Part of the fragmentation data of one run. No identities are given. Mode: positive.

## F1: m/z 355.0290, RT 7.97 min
# ProductMz  Abund
73.0470  19
133.0829  13
213.9868  8
266.9902  18
267.0063  100
268.9948  10
272.1207  19
314.1026  9
315.0767  16
316.2401  11

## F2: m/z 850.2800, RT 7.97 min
# ProductMz  Abund
207.0290  16
266.9994  19
281.0517  23
341.0179  25
342.0215  11
355.0710  100
356.0676  29
357.0647  23
371.0981  16
429.0877  18

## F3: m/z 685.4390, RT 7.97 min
# ProductMz  Abund
207.0349  16
223.0640  34
267.0006  18
281.0537  76
337.2752  24
355.0711  100
356.0690  39
357.0753  19
429.0860  21
685.4314  90

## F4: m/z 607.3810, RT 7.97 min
# ProductMz  Abund
281.0452  4
355.0685  15
356.0757  8
439.2002  13
495.2675  100
496.2687  37
497.2627  7
551.3264  60
552.3347  23
607.3858  10

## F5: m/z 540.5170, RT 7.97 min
# ProductMz  Abund
133.0920  3
256.2662  10
266.2822  9
284.2949  19
285.2981  6
302.3026  5
504.5078  7
522.5236  100
523.5280  36
524.5288  8

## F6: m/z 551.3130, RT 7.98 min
# ProductMz  Abund
89.0599  5
327.0782  5
383.1471  11
439.1992  29
440.2006  11
495.2648  100
496.2507  12
496.2678  23
497.2773  7
515.2952  7

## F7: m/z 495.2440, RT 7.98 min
# ProductMz  Abund
89.0643  17
118.0740  6
155.1028  13
177.1143  10
328.0912  7
383.1420  57
414.3265  7
430.2538  11
439.2010  100
440.2001  13

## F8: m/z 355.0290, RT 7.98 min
# ProductMz  Abund
87.0479  100
115.9589  31
217.8565  25
254.8668  27
266.9979  98
267.0105  23
267.9963  39
268.9756  23
270.0050  93
272.1786  29

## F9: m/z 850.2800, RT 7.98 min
# ProductMz  Abund
207.0278  11
223.0630  15
267.0006  23
281.0531  25
341.0167  32
355.0698  100
356.0695  32
371.1028  15
429.0885  30
430.0905  17

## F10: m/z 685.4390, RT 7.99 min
# ProductMz  Abund
207.0277  23
223.0659  20
281.0517  37
282.0464  22
337.2732  43
341.0192  19
355.0688  53
356.0734  46
429.0888  20
685.4307  100

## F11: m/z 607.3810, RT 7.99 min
# ProductMz  Abund
221.0842  7
355.0685  16
356.0636  3
439.2028  22
495.2661  100
496.2678  23
497.2702  5
551.3303  61
552.3339  21
553.3301  6

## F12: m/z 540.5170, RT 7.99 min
# ProductMz  Abund
256.2643  8
266.2843  11
284.2947  22
285.3002  5
302.3094  4
504.5198  3
522.5243  100
523.5268  44
524.5319  9

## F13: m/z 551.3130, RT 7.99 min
# ProductMz  Abund
97.1005  4
139.1078  4
327.2077  8
383.1417  6
427.2196  4
439.1442  5
439.2067  34
440.2080  4
495.2664  100
496.2748  30

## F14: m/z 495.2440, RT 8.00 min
# ProductMz  Abund
89.0579  16
177.1045  6
327.0691  11
327.0906  8
383.1423  34
439.2064  100
440.2072  25
477.9894  7
478.0165  6
479.4024  6

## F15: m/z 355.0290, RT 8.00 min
# ProductMz  Abund
73.0492  17
121.1014  15
231.1174  15
255.8816  17
258.1073  19
266.9966  100
267.9949  33
285.0080  16
312.9422  19
343.0029  26

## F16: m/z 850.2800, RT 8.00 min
# ProductMz  Abund
73.0482  10
266.9964  14
281.0520  37
341.0171  36
342.0146  9
355.0695  100
356.0707  24
357.0696  15
371.0985  15
429.0867  27

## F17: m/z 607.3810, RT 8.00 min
# ProductMz  Abund
221.0845  12
355.0702  43
356.0726  5
383.1395  4
439.1942  6
439.2141  10
495.2662  100
496.2667  35
551.3274  65
552.3297  20

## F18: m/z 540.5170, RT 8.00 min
# ProductMz  Abund
256.2641  8
266.2846  8
284.2948  22
285.2993  5
302.3036  6
504.5120  5
522.5240  100
523.5272  38
524.5312  8

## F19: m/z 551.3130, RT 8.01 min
# ProductMz  Abund
93.0698  5
339.1710  13
383.1434  4
418.0369  3
439.2019  34
495.2603  100
496.2600  16
496.2815  37
497.2739  15
534.9814  5

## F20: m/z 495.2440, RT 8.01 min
# ProductMz  Abund
89.0607  20
177.1141  13
283.1740  12
383.1354  19
383.1546  13
439.2054  100
440.2103  15
457.0020  10
477.0020  10
480.3672  15

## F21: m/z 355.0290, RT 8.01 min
# ProductMz  Abund
103.0709  43
148.0898  38
189.0195  27
266.9901  100
267.0062  37
267.9948  29
285.1056  29
314.1118  30
340.0307  21
341.0234  42

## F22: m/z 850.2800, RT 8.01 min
# ProductMz  Abund
207.0323  9
267.0020  20
281.0521  36
341.0180  43
342.0199  18
355.0693  100
356.0624  20
356.0802  16
357.0628  14
429.0825  31

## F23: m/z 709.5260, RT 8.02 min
# ProductMz  Abund
495.2679  44
496.2715  15
551.3295  77
552.3336  32
607.3924  100
608.3952  49
609.3976  16
663.4551  76
664.4572  51
665.4593  10

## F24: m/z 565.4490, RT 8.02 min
# ProductMz  Abund
105.0709  12
131.0479  8
147.1168  19
173.0987  20
187.1137  13
239.1375  9
253.1981  8
281.1886  100
282.1928  21
460.9557  7

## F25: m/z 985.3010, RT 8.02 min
# ProductMz  Abund
266.9998  28
281.0493  45
341.0177  45
342.0164  32
343.0170  30
355.0717  100
356.0685  62
357.0695  94
429.0874  24
431.0862  31

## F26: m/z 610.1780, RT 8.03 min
# ProductMz  Abund
221.0819  23
222.0841  7
281.0492  27
355.0694  100
356.0707  34
357.0710  21
400.9858  15
415.0320  8
416.0403  9
490.0416  7

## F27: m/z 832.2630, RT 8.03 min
# ProductMz  Abund
221.0824  60
266.9996  28
281.0484  58
281.0661  20
282.0485  27
341.0167  36
355.0696  100
356.0616  16
356.0785  14
415.0383  34

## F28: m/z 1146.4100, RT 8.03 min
# ProductMz  Abund
221.0833  13
267.0001  23
281.0522  36
341.0170  43
342.0170  11
355.0686  100
356.0743  28
357.0698  12
429.0868  42
736.6118  22

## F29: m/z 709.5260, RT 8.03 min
# ProductMz  Abund
495.2652  43
496.2725  15
551.3294  77
552.3331  45
607.3918  100
608.3950  60
663.4514  91
664.4571  71
665.4672  16
669.4515  14

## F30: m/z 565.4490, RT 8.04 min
# ProductMz  Abund
105.0700  8
131.0516  8
147.1181  23
167.0905  8
173.0959  9
263.1821  12
281.1907  100
282.1941  17
282.2802  9
565.4562  36

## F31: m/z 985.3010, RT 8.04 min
# ProductMz  Abund
266.9957  31
281.0515  50
283.0479  21
341.0172  45
342.0145  38
343.0128  27
355.0703  100
356.0700  77
357.0679  69
429.0885  20

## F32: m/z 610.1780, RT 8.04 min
# ProductMz  Abund
73.0464  7
221.0764  16
221.0895  15
266.9987  22
281.0510  21
355.0685  100
356.0669  21
357.0665  21
400.9824  6
416.0456  5

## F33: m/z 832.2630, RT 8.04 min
# ProductMz  Abund
207.0323  16
221.0822  46
281.0506  63
282.0484  20
341.0157  30
355.0696  100
356.0722  35
357.0682  35
415.0383  21
429.0785  12

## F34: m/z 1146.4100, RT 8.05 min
# ProductMz  Abund
266.9980  21
281.0519  26
341.0159  47
355.0673  100
356.0678  21
357.0619  15
429.0904  27
430.0876  10
431.0849  11
736.6132  9

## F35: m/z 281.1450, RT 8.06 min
# ProductMz  Abund
106.0764  28
119.0867  26
147.1152  99
173.0980  100
201.0432  67
201.0629  31
202.0504  73
236.1438  34
239.9068  82
263.1854  61

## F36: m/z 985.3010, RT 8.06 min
# ProductMz  Abund
266.9998  27
281.0529  47
282.0521  33
341.0180  53
342.0169  31
343.0152  38
355.0710  100
356.0699  65
357.0669  70
429.0970  29

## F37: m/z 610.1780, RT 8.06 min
# ProductMz  Abund
147.0658  4
221.0816  22
267.0013  7
267.9980  4
281.0531  11
282.0496  8
355.0705  100
356.0681  26
357.0696  10
415.0399  10

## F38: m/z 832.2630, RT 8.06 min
# ProductMz  Abund
207.0292  10
221.0848  36
266.9964  17
281.0493  45
341.0203  17
355.0696  100
356.0687  31
357.0645  15
415.0351  12
429.0913  8

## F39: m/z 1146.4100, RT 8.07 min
# ProductMz  Abund
266.9986  23
281.0506  35
282.0517  11
341.0178  55
355.0706  100
356.0675  25
371.0966  14
429.0865  41
430.0849  9
736.6039  14

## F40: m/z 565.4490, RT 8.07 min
# ProductMz  Abund
107.0892  13
147.1213  18
173.0979  26
253.1546  12
263.1798  16
281.1897  100
282.1933  24
441.7985  11
460.9384  14
548.5408  11

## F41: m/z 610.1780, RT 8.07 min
# ProductMz  Abund
221.0835  24
266.9995  32
268.0010  6
281.0511  25
355.0703  100
356.0698  35
357.0581  10
357.0783  10
400.9823  8
415.0349  9

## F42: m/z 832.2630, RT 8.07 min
# ProductMz  Abund
73.0472  11
221.0839  47
267.0003  14
281.0520  62
282.0519  14
341.0193  23
355.0708  100
356.0718  40
357.0659  17
429.0866  16

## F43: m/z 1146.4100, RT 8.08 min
# ProductMz  Abund
267.0032  9
281.0492  26
341.0179  50
342.0179  14
355.0690  100
356.0676  28
357.0624  9
429.0872  23
431.0863  8
736.6046  14

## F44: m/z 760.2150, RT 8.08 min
# ProductMz  Abund
184.0737  97
207.0331  17
223.0618  18
267.0005  20
281.0515  60
341.0177  29
355.0709  100
356.0722  31
357.0683  21
429.0862  17

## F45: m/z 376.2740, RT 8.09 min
# ProductMz  Abund
155.0878  11
195.1178  9
197.1324  16
209.1322  8
249.1668  10
251.1796  100
252.1853  14
277.1961  8
291.2122  19
361.2883  13

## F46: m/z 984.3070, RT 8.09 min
# ProductMz  Abund
266.9991  38
281.0521  54
282.0502  16
341.0170  45
342.0187  22
355.0696  100
356.0698  84
357.0684  37
429.0977  13
430.0950  14

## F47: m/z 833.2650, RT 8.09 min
# ProductMz  Abund
207.0325  19
221.0839  37
266.9982  24
281.0514  58
282.0512  18
341.0167  27
355.0706  100
356.0697  40
357.0659  19
415.0352  19

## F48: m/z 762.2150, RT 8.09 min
# ProductMz  Abund
184.0731  60
207.0316  24
223.0636  23
267.0026  25
281.0523  62
282.0537  44
341.0147  23
355.0684  100
356.0695  81
357.0691  63

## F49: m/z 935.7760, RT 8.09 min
# ProductMz  Abund
279.2369  13
283.2617  100
311.2961  68
575.5043  14
639.4830  24
640.4971  11
653.4733  42
655.4911  31
656.4847  12
933.7175  20

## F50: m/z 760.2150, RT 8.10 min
# ProductMz  Abund
184.0746  56
207.0319  13
223.0639  21
266.9998  21
281.0518  49
341.0164  28
355.0693  100
356.0712  31
357.0675  19
429.0876  19

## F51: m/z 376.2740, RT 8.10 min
# ProductMz  Abund
155.0870  28
181.1021  11
197.1313  21
235.1489  10
249.1625  14
251.1794  100
252.1839  22
291.2122  16
357.0639  11
361.2898  13

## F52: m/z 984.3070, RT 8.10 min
# ProductMz  Abund
267.0003  23
281.0511  46
282.0526  19
341.0173  46
342.0193  31
355.0688  100
356.0702  59
357.0684  36
429.0908  18
430.0896  23

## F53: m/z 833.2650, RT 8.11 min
# ProductMz  Abund
207.0329  12
221.0834  49
266.9967  19
281.0501  78
282.0532  20
341.0180  27
355.0696  100
356.0691  33
357.0663  25
415.0341  23

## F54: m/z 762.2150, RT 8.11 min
# ProductMz  Abund
184.0736  72
207.0328  32
267.0002  31
281.0508  73
282.0504  48
341.0176  36
355.0698  100
356.0694  87
357.0672  81
429.0872  27

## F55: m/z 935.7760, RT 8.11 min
# ProductMz  Abund
283.2662  84
311.2851  100
311.3028  51
312.2986  27
337.2379  24
583.4548  48
653.4733  40
654.4792  17
655.5011  21
656.4952  20

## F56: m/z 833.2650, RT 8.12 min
# ProductMz  Abund
221.0841  41
267.0000  19
281.0518  69
282.0518  19
341.0160  31
355.0697  100
356.0718  39
357.0685  27
415.0362  12
429.0906  12

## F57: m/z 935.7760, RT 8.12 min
# ProductMz  Abund
283.2608  74
311.2960  100
312.2993  13
638.4845  16
639.5007  16
640.4973  21
653.4666  26
655.4844  35
656.4868  13
933.6876  25

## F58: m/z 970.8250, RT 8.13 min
# ProductMz  Abund
98.0688  31
353.2607  25
530.4891  20
639.4972  62
640.4880  25
672.5224  22
673.5458  100
687.5104  72
864.6287  23
968.7328  42

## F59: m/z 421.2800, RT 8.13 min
# ProductMz  Abund
155.0841  32
181.0987  23
250.1686  21
251.1798  55
291.2120  30
305.2267  22
337.2126  30
351.2320  24
375.3060  100
376.3082  59

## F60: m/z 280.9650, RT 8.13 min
# ProductMz  Abund
181.1027  23
199.1155  27
201.0458  82
201.8517  23
202.0468  100
202.0590  24
220.0588  25
239.9085  65
241.9011  39
265.1840  21

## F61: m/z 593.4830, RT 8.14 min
# ProductMz  Abund
91.0558  7
133.0626  6
147.1193  15
173.1009  6
253.1583  8
263.1776  7
281.1899  100
282.2021  6
315.2202  6
341.0192  7

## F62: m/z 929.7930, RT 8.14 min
# ProductMz  Abund
263.2371  37
313.2285  35
337.2654  36
601.5225  40
613.4894  53
616.5124  45
617.5120  47
879.7444  44
898.7746  35
929.7945  100

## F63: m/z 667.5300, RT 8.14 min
# ProductMz  Abund
264.2662  8
277.1605  18
282.2783  33
300.2845  10
309.1894  12
355.0718  12
634.6194  15
649.5347  13
652.6206  100
667.5294  77

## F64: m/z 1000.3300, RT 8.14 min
# ProductMz  Abund
223.0637  67
266.9993  21
281.0517  84
341.0150  53
342.0133  41
355.0717  100
356.0718  31
357.0706  29
429.0881  57
998.7722  35

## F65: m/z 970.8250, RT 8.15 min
# ProductMz  Abund
353.2625  100
355.0684  46
400.9994  31
512.3134  31
639.4902  34
673.5182  37
673.5592  62
674.5654  60
687.5140  96
688.5153  43

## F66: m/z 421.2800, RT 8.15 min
# ProductMz  Abund
121.1042  22
157.1068  22
181.0977  30
197.1335  16
227.1104  16
251.1792  81
291.2101  73
292.2171  18
375.2995  100
396.2310  16

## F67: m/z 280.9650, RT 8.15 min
# ProductMz  Abund
91.0514  38
109.0630  40
159.0772  33
185.1346  32
187.1137  32
202.0481  100
211.1090  36
219.0533  34
241.9031  80
263.1834  50

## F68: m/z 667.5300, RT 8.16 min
# ProductMz  Abund
235.1088  10
265.2552  15
277.1534  21
282.2774  26
300.2906  16
309.1884  14
634.6120  24
650.5309  13
652.6243  100
667.5305  84

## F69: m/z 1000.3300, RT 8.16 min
# ProductMz  Abund
223.0609  17
266.9952  51
281.0506  54
341.0168  54
355.0692  100
356.0681  47
429.0915  30
430.0869  30
998.7469  18
998.7797  16

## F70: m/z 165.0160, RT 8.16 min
# ProductMz  Abund
83.0638  9
84.9321  18
85.9343  9
94.9453  10
124.0871  95
135.8577  6
141.9718  13
148.0900  100
150.0897  17
153.0635  28

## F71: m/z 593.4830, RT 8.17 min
# ProductMz  Abund
119.0839  17
147.0812  15
147.1183  16
159.0787  11
173.0944  12
253.1555  10
263.1797  10
281.1772  25
281.1909  100
282.1918  23

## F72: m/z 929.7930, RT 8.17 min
# ProductMz  Abund
243.2121  39
277.2137  28
339.2875  49
597.4939  66
599.5078  61
613.4864  44
614.4916  46
615.5016  100
616.5016  62
617.5087  57

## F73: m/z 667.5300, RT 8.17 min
# ProductMz  Abund
249.1263  10
277.1589  15
282.2762  36
295.1686  9
300.2936  12
309.1886  20
618.4896  8
634.6053  8
652.6261  100
667.5278  79

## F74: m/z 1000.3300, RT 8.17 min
# ProductMz  Abund
207.0342  38
281.0542  46
282.0497  12
341.0187  60
355.0680  100
356.0682  24
429.0781  26
429.0985  15
430.0856  22
998.7869  15

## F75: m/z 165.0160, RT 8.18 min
# ProductMz  Abund
83.0609  29
84.9314  21
105.0290  23
107.0622  13
108.9613  18
124.0892  100
124.9535  36
127.0621  21
143.9751  14
148.0859  60

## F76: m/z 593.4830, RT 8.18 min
# ProductMz  Abund
105.0712  9
119.0838  8
133.0654  9
147.0802  14
147.1171  26
173.0953  23
263.1815  8
281.1910  100
282.1925  30
593.4882  12

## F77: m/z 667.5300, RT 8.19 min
# ProductMz  Abund
249.1263  9
277.1634  15
278.1604  7
281.0481  7
282.2805  29
329.1735  8
617.4880  8
634.6155  9
652.6230  100
667.5300  94

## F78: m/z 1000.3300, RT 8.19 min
# ProductMz  Abund
207.0316  30
223.0652  24
281.0514  71
283.0471  22
341.0187  47
342.0161  33
355.0676  100
356.0773  34
430.0953  27
998.7546  27

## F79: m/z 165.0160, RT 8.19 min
# ProductMz  Abund
67.9363  75
83.9307  40
98.0598  21
124.0866  100
124.1011  46
124.9539  99
125.0705  22
125.0904  22
125.9575  10
149.0842  10

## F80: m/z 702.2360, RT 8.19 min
# ProductMz  Abund
237.0785  21
267.0005  23
268.0011  20
281.0512  41
282.0514  25
341.0180  39
342.0188  29
355.0698  81
356.0710  100
357.0682  54

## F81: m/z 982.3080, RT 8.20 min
# ProductMz  Abund
223.0606  9
266.9992  20
281.0497  48
282.0501  10
341.0177  41
342.0161  9
355.0713  100
356.0691  34
357.0693  14
429.0895  23

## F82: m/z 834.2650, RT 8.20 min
# ProductMz  Abund
221.0841  37
222.0850  19
267.0005  24
281.0520  68
282.0529  26
283.0494  22
341.0178  29
355.0703  100
356.0695  62
357.0698  46

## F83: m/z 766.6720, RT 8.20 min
# ProductMz  Abund
295.1512  7
355.0672  7
357.0680  21
358.0669  10
366.2145  7
433.0804  10
500.3958  8
502.4098  26
503.3913  7
765.1550  100

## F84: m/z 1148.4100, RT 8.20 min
# ProductMz  Abund
266.9996  18
281.0519  38
341.0167  38
342.0210  19
355.0690  100
356.0724  37
357.0658  36
429.0898  25
736.6124  16
737.6154  13

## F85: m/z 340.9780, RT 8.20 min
# ProductMz  Abund
213.8666  18
215.8602  17
217.8815  15
259.1520  14
283.0343  20
301.0685  100
301.0899  80
302.0805  30
303.0808  22
325.1063  14

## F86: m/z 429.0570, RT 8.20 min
# ProductMz  Abund
147.0676  20
165.0906  30
190.9761  6
219.1463  9
326.9677  24
341.0155  100
342.0178  45
343.0096  11
373.2570  8
415.0403  11

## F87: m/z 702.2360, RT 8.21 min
# ProductMz  Abund
237.0792  25
266.9977  24
281.0495  32
282.0509  23
341.0184  35
342.0180  27
343.0169  16
355.0682  100
356.0685  73
357.0687  59

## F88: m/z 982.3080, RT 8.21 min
# ProductMz  Abund
266.9998  15
281.0504  33
341.0160  29
342.0158  14
355.0693  100
356.0738  30
357.0668  12
371.0995  13
429.0896  26
430.0883  12

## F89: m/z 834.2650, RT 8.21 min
# ProductMz  Abund
221.0862  56
222.0841  17
266.9986  23
281.0513  74
282.0490  26
283.0484  18
341.0172  27
355.0695  100
356.0698  75
357.0673  40

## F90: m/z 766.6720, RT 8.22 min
# ProductMz  Abund
145.0274  8
177.0565  21
268.9941  13
285.0286  8
356.0777  9
357.0758  22
358.0779  17
359.0638  24
502.4109  38
765.1541  100

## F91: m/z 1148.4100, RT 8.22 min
# ProductMz  Abund
266.9970  25
281.0510  33
341.0183  67
342.0150  26
343.0143  18
355.0712  100
356.0693  41
357.0670  41
429.0880  32
430.0910  21

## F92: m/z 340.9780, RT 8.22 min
# ProductMz  Abund
133.1002  7
199.8772  9
233.8699  13
239.0613  7
281.0441  7
300.2752  19
301.0760  100
301.2545  7
302.0770  33
304.0754  8

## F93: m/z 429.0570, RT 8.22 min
# ProductMz  Abund
165.0886  13
326.9660  35
326.9859  13
341.0183  100
342.0226  39
343.0106  12
343.0379  10
344.0099  22
415.0210  7
415.0502  17

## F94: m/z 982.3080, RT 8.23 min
# ProductMz  Abund
207.0321  11
266.9969  22
281.0512  34
341.0223  42
355.0709  100
356.0706  36
357.0725  8
371.0968  11
429.0880  19
430.0895  8

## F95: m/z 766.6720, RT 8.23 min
# ProductMz  Abund
268.9846  7
281.0505  6
344.0140  7
357.0616  10
358.0672  9
359.0672  13
360.0590  9
433.0801  6
502.4066  10
765.1537  100

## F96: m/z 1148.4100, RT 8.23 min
# ProductMz  Abund
281.0531  30
341.0168  42
342.0162  23
343.0141  14
355.0714  100
356.0671  51
357.0647  21
429.0847  21
430.0831  12
736.6080  16

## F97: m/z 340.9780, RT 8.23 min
# ProductMz  Abund
218.0922  9
254.8979  15
259.8715  8
283.0594  8
285.0612  10
297.1440  8
299.1389  8
301.0734  100
302.0736  10
326.9613  8

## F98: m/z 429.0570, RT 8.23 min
# ProductMz  Abund
324.9867  7
326.9731  23
327.9656  5
341.0181  100
341.9954  7
342.0107  23
342.0265  13
343.0055  11
360.0256  9
415.0351  26

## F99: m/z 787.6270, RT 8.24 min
# ProductMz  Abund
86.0964  6
124.9998  7
184.0728  100
185.0768  11
186.0777  3
281.0494  5
341.0198  3
355.0679  14
429.0882  7
787.6376  4

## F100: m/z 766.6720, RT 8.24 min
# ProductMz  Abund
282.0604  5
284.0482  7
341.0226  5
357.0659  16
358.0682  10
359.0684  15
484.3918  5
500.4051  5
502.4150  12
765.1555  100

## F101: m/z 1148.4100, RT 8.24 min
# ProductMz  Abund
267.0012  40
281.0486  48
341.0166  55
342.0187  22
355.0689  100
356.0687  53
357.0668  43
429.0875  44
430.0907  28
736.6032  30

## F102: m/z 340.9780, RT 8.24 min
# ProductMz  Abund
93.0691  5
97.0996  8
163.1381  9
215.8653  12
271.2084  6
301.0752  100
301.1036  10
302.0783  21
323.1545  6
339.0256  7

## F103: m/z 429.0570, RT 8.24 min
# ProductMz  Abund
73.0490  14
324.9803  17
326.9667  91
327.9583  20
340.9818  19
341.0205  100
342.0194  24
343.0190  29
359.0305  14
415.0350  79

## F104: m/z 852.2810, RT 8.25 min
# ProductMz  Abund
266.9984  28
281.0521  42
282.0510  21
341.0182  51
342.0200  27
355.0706  100
356.0710  72
357.0688  54
429.0874  24
430.0879  19

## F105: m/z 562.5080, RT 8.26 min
# ProductMz  Abund
282.2801  8
300.2930  4
306.2787  100
307.2831  24
308.2932  3
324.2897  29
325.2839  9
325.3052  3
474.9896  3
562.5095  3

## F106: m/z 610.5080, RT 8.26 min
# ProductMz  Abund
133.0900  13
149.0484  15
221.0823  15
266.9987  23
281.0511  26
355.0708  100
356.0660  30
357.0736  22
400.9796  14
594.5767  15

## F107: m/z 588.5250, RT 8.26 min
# ProductMz  Abund
306.2788  82
307.2819  20
308.2927  100
309.2972  32
310.2955  3
324.2887  23
325.2949  3
326.3043  46
327.3128  13
570.5387  3

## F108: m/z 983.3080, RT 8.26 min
# ProductMz  Abund
267.0009  30
281.0479  55
341.0012  16
341.0187  65
342.0159  35
355.0694  100
356.0696  65
357.0672  27
371.1031  20
429.0883  24

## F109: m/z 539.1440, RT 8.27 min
# ProductMz  Abund
281.0513  62
282.0521  44
283.0493  100
284.0504  22
328.9636  14
343.0175  14
417.0352  38
418.0301  14
505.1042  16
506.1063  9

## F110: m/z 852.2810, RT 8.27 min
# ProductMz  Abund
266.9987  26
281.0517  37
282.0490  19
341.0177  41
342.0194  27
343.0168  21
355.0697  100
356.0708  80
357.0673  45
430.0875  23

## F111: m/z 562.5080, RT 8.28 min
# ProductMz  Abund
245.2312  3
306.2801  100
307.2832  23
308.2853  4
324.2884  36
325.2828  4
325.2973  6
562.5161  2

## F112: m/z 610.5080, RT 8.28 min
# ProductMz  Abund
221.0903  2
222.0915  2
238.1755  1
253.1598  1
266.9963  2
298.1817  1
355.0701  10
356.0696  3
427.3605  1
610.5163  100

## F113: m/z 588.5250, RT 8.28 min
# ProductMz  Abund
306.2784  100
307.2807  26
308.2939  88
309.2968  31
310.3004  3
324.2903  31
325.2970  7
326.3059  40
327.3080  13
328.3063  3

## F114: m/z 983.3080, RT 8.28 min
# ProductMz  Abund
207.0274  11
266.9976  20
281.0548  29
341.0161  58
355.0695  100
356.0717  20
357.0635  19
358.0644  10
371.1037  11
429.0898  31

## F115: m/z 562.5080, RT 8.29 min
# ProductMz  Abund
306.2776  100
307.2807  19
308.2826  3
324.2886  35
325.2895  8

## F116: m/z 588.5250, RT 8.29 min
# ProductMz  Abund
306.2787  100
307.2700  9
307.2875  13
308.2935  65
309.2933  15
324.2898  37
325.2849  5
325.3004  3
326.3034  37
327.3117  3

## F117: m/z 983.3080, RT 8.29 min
# ProductMz  Abund
207.0314  13
266.9980  22
281.0537  47
341.0181  31
342.0163  18
355.0685  100
356.0749  35
357.0642  15
371.1016  17
429.0851  25

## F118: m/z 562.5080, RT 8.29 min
# ProductMz  Abund
306.2787  100
307.2792  24
324.2894  34
325.2947  11
326.2913  2

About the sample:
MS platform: Xevo TQ MS
Study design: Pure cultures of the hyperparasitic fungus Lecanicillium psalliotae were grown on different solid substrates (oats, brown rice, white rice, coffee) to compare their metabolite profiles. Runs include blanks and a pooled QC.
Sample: run type: blank
Dataset: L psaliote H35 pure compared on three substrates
